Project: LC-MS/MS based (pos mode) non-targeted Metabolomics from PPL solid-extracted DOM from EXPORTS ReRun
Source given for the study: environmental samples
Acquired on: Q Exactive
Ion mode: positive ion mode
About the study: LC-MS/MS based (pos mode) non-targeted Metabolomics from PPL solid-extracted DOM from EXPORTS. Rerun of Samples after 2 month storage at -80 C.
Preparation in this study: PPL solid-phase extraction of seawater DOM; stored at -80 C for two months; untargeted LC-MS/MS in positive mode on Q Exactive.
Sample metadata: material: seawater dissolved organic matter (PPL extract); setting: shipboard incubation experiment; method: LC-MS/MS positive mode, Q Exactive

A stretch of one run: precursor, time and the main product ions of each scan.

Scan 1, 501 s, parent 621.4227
74.097   100%
147.185   10%
183.162   45%
185.159   12%
222.970   3%
621.419   21%

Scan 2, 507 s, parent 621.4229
74.097   100%
147.186   9%
183.162   61%
185.159   15%
303.326   3%
621.414   4%

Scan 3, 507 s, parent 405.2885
74.097   100%
77.954   4%
185.159   7%
307.692   5%

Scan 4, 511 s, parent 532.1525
57.071   10%
67.012   4%
74.097   100%
219.149   19%
246.099   3%
316.327   4%
365.358   4%
400.985   17%
402.963   27%
417.011   6%
418.996   64%
532.152   65%

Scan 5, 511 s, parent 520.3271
57.070   11%
74.097   100%
88.534   4%
121.550   4%
137.404   4%
167.252   4%
219.381   14%
219.407   7%
303.332   5%

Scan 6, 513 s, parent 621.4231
74.097   100%
147.186   8%
183.162   51%
185.159   11%
303.346   3%

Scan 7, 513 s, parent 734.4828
74.097   100%
147.185   10%
183.162   40%
185.159   42%

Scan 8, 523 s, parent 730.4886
57.070   3%
74.097   100%
147.186   11%
183.162   80%
185.159   13%
222.106   5%
292.228   5%
294.226   2%

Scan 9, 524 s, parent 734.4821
57.070   5%
64.007   5%
66.951   4%
74.097   100%
147.186   10%
155.869   5%
183.162   34%
185.159   39%
189.897   5%
249.918   5%
263.279   4%
373.829   4%
450.672   5%
473.451   5%

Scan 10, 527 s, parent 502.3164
57.071   11%
74.097   100%
118.048   6%
303.329   5%

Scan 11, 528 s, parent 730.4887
57.071   3%
74.097   100%
147.186   15%
183.162   80%
185.159   15%
222.117   4%
292.228   6%
294.226   3%

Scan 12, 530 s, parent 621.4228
74.097   100%
147.185   7%
183.162   50%
185.159   12%

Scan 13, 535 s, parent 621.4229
74.097   100%
147.186   10%
183.162   52%
185.159   13%
221.103   3%

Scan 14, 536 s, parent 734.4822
52.065   3%
57.070   4%
74.097   100%
147.186   12%
157.927   3%
183.162   45%
185.159   45%
221.994   10%
222.017   3%
403.290   4%
640.403   4%
649.585   3%

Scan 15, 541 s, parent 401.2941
57.071   3%
74.097   100%
147.186   3%
183.162   11%
217.012   3%
217.037   14%
303.328   3%

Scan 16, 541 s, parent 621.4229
74.097   100%
147.186   10%
183.162   48%
185.159   12%
219.933   3%
219.957   4%

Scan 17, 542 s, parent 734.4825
74.097   100%
147.186   12%
183.162   56%
185.159   48%
278.717   4%
388.055   5%
618.126   5%
621.118   5%

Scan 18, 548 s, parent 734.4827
74.097   100%
101.976   4%
147.186   9%
166.990   4%
183.162   41%
185.159   40%
232.777   4%
303.335   11%
350.375   4%
361.984   4%
493.588   4%
605.582   5%
719.714   5%

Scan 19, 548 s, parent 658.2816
57.071   16%
73.939   6%
74.097   100%
139.921   5%
147.920   4%

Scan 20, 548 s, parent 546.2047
57.071   10%
73.047   50%
74.097   100%
90.107   4%
91.058   72%
116.129   3%
137.875   4%
344.977   59%
380.154   4%
546.204   78%

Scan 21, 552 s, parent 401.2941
57.071   4%
71.050   2%
74.097   100%
109.102   3%
147.185   4%
183.162   13%
217.015   7%
217.042   11%
235.767   2%
303.322   4%

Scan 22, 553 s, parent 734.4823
74.097   100%
120.012   3%
132.136   4%
136.115   4%
147.185   11%
183.162   48%
185.159   45%
219.020   22%
294.225   5%
303.321   6%
332.255   4%
345.869   4%
641.919   4%
712.301   5%

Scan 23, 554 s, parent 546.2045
57.071   8%
59.954   3%
71.040   4%
73.047   42%
74.097   100%
91.058   71%
143.870   4%
218.890   18%
303.333   5%
326.965   5%
344.977   74%
546.204   88%

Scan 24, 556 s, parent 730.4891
74.097   100%
147.186   14%
183.162   89%
185.159   17%
292.230   3%
401.295   2%
403.289   2%

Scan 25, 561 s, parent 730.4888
74.097   100%
147.186   11%
183.162   81%
185.159   16%
292.228   5%
401.295   3%

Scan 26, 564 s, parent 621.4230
57.071   2%
74.097   100%
147.186   10%
183.162   47%
185.159   12%
303.341   2%
333.286   2%

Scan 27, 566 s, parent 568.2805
57.071   13%
65.959   4%
74.097   100%
112.849   4%
369.179   4%
495.189   9%

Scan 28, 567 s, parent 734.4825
57.018   4%
65.902   3%
74.097   100%
147.185   10%
183.162   41%
185.159   44%
223.091   8%
294.226   4%
523.678   4%
693.443   4%

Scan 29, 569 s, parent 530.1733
57.071   4%
58.907   5%
73.047   41%
74.097   77%
79.975   3%
91.058   60%
177.926   4%
178.155   4%
222.260   6%
341.165   4%
344.977   89%
345.012   2%
399.011   3%
415.037   29%
530.173   100%

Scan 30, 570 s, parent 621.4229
74.097   100%
147.186   10%
183.162   56%
185.160   11%

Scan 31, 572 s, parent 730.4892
59.050   9%
74.097   100%
115.076   2%
147.186   13%
183.162   86%
185.159   13%
292.227   4%
401.292   3%
403.292   3%

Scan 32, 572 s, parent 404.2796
51.956   3%
57.071   11%
74.097   100%
75.100   4%
140.038   23%
157.194   3%
243.231   3%

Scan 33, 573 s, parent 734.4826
74.097   100%
147.186   13%
183.163   45%
185.160   51%
552.880   4%
597.539   4%

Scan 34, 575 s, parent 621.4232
73.047   2%
74.097   100%
91.058   2%
147.186   9%
183.162   50%
185.159   15%
217.189   13%
303.325   4%
419.991   2%

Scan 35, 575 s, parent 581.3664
74.097   20%
96.877   4%
128.869   4%
182.131   4%
186.029   4%
245.835   4%
263.832   4%
285.152   5%
303.331   8%
400.350   4%
581.367   100%

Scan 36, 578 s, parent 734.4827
74.097   100%
75.100   4%
116.153   3%
147.185   12%
183.163   40%
185.160   45%
294.225   5%
303.331   6%
360.332   3%
385.867   3%
401.287   4%
634.839   3%
721.877   4%

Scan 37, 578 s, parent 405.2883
74.097   100%
108.909   6%
139.053   7%
140.038   16%
185.160   8%
220.280   6%
282.701   7%

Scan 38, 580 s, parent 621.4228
57.071   2%
74.097   100%
147.186   8%
183.162   50%
185.159   11%
222.103   3%

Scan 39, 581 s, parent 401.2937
57.071   3%
74.097   100%
81.070   3%
121.065   3%
135.080   3%
145.101   2%
147.186   4%
183.162   7%
303.343   2%
343.131   4%
401.289   12%

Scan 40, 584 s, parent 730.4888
74.097   100%
147.186   15%
183.162   83%
185.159   15%
292.228   3%
294.224   3%
403.291   2%

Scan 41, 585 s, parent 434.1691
57.071   11%
74.097   100%
75.028   5%
220.021   17%

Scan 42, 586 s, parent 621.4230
74.097   100%
147.186   11%
183.162   44%
185.159   15%
621.414   2%

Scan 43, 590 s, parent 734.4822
53.009   3%
74.097   100%
147.185   11%
183.162   51%
184.166   6%
185.159   45%
225.035   7%

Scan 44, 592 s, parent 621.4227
74.097   100%
147.186   8%
183.162   48%
185.159   13%
621.418   29%

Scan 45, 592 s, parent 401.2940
57.071   4%
74.097   100%
80.948   6%
119.086   3%
157.102   2%
183.162   9%
218.861   9%
303.342   3%
343.132   26%

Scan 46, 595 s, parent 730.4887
57.071   2%
74.097   100%
147.186   11%
183.162   90%
185.160   12%
221.918   6%
292.227   7%
294.225   3%
401.298   2%

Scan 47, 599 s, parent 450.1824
57.070   15%
74.097   100%
82.074   4%
218.747   19%

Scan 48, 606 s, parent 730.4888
74.097   100%
147.186   13%
183.162   80%
185.159   15%
217.027   15%
292.228   4%
294.226   2%
303.338   3%
401.293   2%

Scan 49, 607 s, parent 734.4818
74.097   100%
147.185   14%
183.162   41%
185.159   41%
300.680   4%
405.290   5%

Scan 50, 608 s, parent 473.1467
74.097   6%
218.175   3%
218.200   6%
261.131   3%
409.175   100%
473.146   87%

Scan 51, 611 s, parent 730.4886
74.097   100%
147.186   13%
183.162   93%
185.159   17%
222.120   4%
292.227   5%
294.224   3%
401.291   2%
403.292   2%

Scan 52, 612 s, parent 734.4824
57.071   4%
63.905   3%
67.885   3%
74.097   100%
74.990   3%
80.948   4%
143.046   3%
147.185   8%
183.162   49%
185.160   40%
220.784   12%
356.053   3%

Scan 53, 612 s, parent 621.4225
74.097   100%
147.186   10%
183.162   53%
185.160   13%
495.126   2%
621.416   4%

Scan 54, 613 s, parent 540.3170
55.450   6%
57.071   11%
59.389   5%
74.097   100%
113.049   6%
222.691   11%

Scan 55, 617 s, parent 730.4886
74.097   100%
147.186   14%
183.162   82%
185.159   15%
217.125   11%
292.229   5%

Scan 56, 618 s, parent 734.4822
74.097   100%
75.101   3%
147.185   14%
183.162   49%
184.165   4%
185.159   50%
208.042   2%
220.767   4%
220.791   7%
269.755   3%
294.225   3%
303.317   2%
464.911   3%

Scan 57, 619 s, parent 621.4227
74.097   100%
147.186   10%
183.162   48%
185.159   12%
621.417   3%

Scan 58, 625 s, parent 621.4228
74.097   100%
147.185   10%
183.162   54%
185.159   13%
621.416   6%

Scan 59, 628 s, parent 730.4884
74.097   100%
147.186   15%
183.162   88%
185.159   18%
292.228   4%
294.225   2%
401.293   3%

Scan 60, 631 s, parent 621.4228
74.097   100%
80.948   2%
147.186   9%
183.162   47%
185.159   11%
621.431   2%
